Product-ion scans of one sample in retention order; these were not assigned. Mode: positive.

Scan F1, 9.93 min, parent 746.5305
ProductMz|rel. int. %
577.5201|100
195.0034|36
605.5526|34
578.5231|28
184.0733|21
606.5529|17
265.2528|8
313.2725|8
551.5063|8
602.5193|7

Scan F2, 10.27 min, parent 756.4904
ProductMz|rel. int. %
184.0735|100
756.4940|24
575.5024|4
185.0770|3

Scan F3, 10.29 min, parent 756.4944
ProductMz|rel. int. %
184.0737|100
756.4919|42
575.5015|3
185.0782|3

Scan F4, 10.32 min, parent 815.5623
ProductMz|rel. int. %
184.0734|100
815.5612|97
185.0777|8
337.1046|8
813.6198|5
812.6194|4
124.9983|3
563.3785|2
447.2940|2
687.6272|2

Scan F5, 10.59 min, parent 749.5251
ProductMz|rel. int. %
577.5207|100
578.5223|41
148.9980|25
195.0027|15
623.4987|11
313.2741|11
605.5482|10
265.2525|9
601.5172|8
579.5247|8

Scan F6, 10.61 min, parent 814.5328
ProductMz|rel. int. %
814.5331|100
184.0736|52
685.6154|6
812.6165|5
686.6105|5
687.6270|4
87.0442|3
185.0769|2
792.0329|2
591.3661|2

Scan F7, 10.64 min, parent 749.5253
ProductMz|rel. int. %
577.5194|100
578.5216|34
148.9971|23
195.0034|18
623.5024|14
313.2733|10
579.5264|9
239.2371|8
605.5497|8
339.2895|7

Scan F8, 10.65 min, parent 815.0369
ProductMz|rel. int. %
815.0378|100
184.0736|51
687.6279|7
686.6189|6
812.6195|5
649.4055|4
685.6140|4
791.5306|3
591.3662|3
533.3273|3

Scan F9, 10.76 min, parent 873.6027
ProductMz|rel. int. %
873.6019|100
703.5898|4
577.5174|2
563.3770|2
389.2498|2
447.2954|2
505.3407|2
186.1201|1
244.1652|1
704.5934|1

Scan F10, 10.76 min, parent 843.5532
ProductMz|rel. int. %
843.5549|100
591.3580|3
533.3254|3
707.4547|3
475.2859|3
841.0917|2
417.2477|2
200.1223|2
229.1454|2
649.4137|2

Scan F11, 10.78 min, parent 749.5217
ProductMz|rel. int. %
577.5192|100
578.5232|51
148.9974|46
195.0039|21
623.4990|19
313.2737|11
624.5060|10
601.5219|9
239.2386|8
579.5226|8

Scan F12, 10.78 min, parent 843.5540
ProductMz|rel. int. %
843.5543|100
533.3248|4
841.5725|3
417.2465|3
821.0557|3
649.4158|3
591.3627|3
765.5009|2
87.0436|2
650.4177|2

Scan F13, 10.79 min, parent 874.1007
ProductMz|rel. int. %
874.1037|100
872.5955|11
563.3734|4
117.0906|4
795.5477|4
679.4670|4
389.2500|3
703.5822|2
621.4208|2
505.3396|2

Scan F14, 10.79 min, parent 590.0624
ProductMz|rel. int. %
590.0643|100
587.5448|9
559.0254|8
310.3105|8

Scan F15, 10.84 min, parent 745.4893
ProductMz|rel. int. %
195.0036|100
577.5212|79
745.4913|42
601.5174|31
148.9968|23
551.5003|19
623.5042|19
578.5231|13
313.2715|12
575.5101|12

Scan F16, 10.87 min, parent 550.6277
ProductMz|rel. int. %
550.6288|100
203.0536|4
548.6334|3

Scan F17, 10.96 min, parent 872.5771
ProductMz|rel. int. %
872.5773|100
533.3347|3
649.4092|3
534.3331|3
475.2899|3
707.4727|2
417.2438|2
870.0985|2
591.3860|2
703.5880|2

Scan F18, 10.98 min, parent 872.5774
ProductMz|rel. int. %
872.5773|100
649.4147|4
87.0439|4
475.2838|4
533.3384|4
703.5845|3
823.5293|3
707.4554|2
417.2472|2
99.0811|2

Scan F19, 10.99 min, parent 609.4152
ProductMz|rel. int. %
609.4117|100
282.3160|7
607.5379|5
310.3092|4

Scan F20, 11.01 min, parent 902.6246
ProductMz|rel. int. %
902.6232|100
679.4636|4
737.4984|4
795.5447|3
186.1232|3
738.5100|2
233.1767|2
447.2913|2
621.4144|2
505.3340|2

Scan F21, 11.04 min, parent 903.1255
ProductMz|rel. int. %
903.1254|100
901.5978|21
621.4260|3
563.3798|3
186.1241|3
389.2499|3
737.5103|2

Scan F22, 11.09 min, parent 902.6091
ProductMz|rel. int. %
902.6049|100
591.3681|7
533.3205|6
878.5974|6
765.4993|6
649.4070|5
417.2489|4
766.5009|4
215.1443|4
650.4119|3

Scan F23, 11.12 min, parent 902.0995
ProductMz|rel. int. %
902.0980|100
475.2893|4
823.5405|3
533.3279|3
649.4148|3
765.4981|3
899.6085|3
417.2455|2
707.4483|2
591.3660|2

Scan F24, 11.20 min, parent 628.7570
ProductMz|rel. int. %
628.7588|100
625.3046|4
621.4278|4
409.2768|4
438.2857|3

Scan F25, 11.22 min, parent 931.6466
ProductMz|rel. int. %
931.6403|100
157.1013|3
117.0914|3
679.4697|3
853.6000|3
621.4266|3
389.2491|3
563.3755|3
795.5511|3
157.1230|3

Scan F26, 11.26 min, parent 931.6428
ProductMz|rel. int. %
931.6337|100
533.3291|4
475.2824|4
563.3765|3
707.4475|3
649.4068|3
417.2494|3
679.4734|2
87.0470|2
591.3550|2

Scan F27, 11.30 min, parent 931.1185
ProductMz|rel. int. %
931.1190|100
533.3265|5
928.6431|4
475.2910|3
87.0464|3
649.4066|3
591.3745|3
929.1403|3
200.1265|2
417.2435|2

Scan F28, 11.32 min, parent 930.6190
ProductMz|rel. int. %
930.6207|100
928.1436|4
649.4231|4
417.2411|4
881.5775|3
823.5516|3
87.0449|3
765.5065|3
928.6336|2
533.3317|2

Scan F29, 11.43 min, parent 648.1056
ProductMz|rel. int. %
648.1057|100
337.1025|9
380.2483|3
409.2644|3
313.2009|3
632.4283|2
467.3082|2
389.2515|2
563.3773|2

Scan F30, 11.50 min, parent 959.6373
ProductMz|rel. int. %
959.6384|100
957.1628|5
707.4542|5
649.4152|5
475.2916|4
417.2447|4
87.0456|4
533.3294|3
957.6652|3
157.1195|3

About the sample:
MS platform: maXis
Study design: Global FoodOmics survey of metabolites in many fruits and vegetables, extracted with ethanol. Each run is a different food item, with no experimental treatment groups, plus blanks and a standard mix.
Run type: blank
Method: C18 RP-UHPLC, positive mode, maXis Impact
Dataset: GFOP - Food - Plate12 fruit vegetable
MassIVE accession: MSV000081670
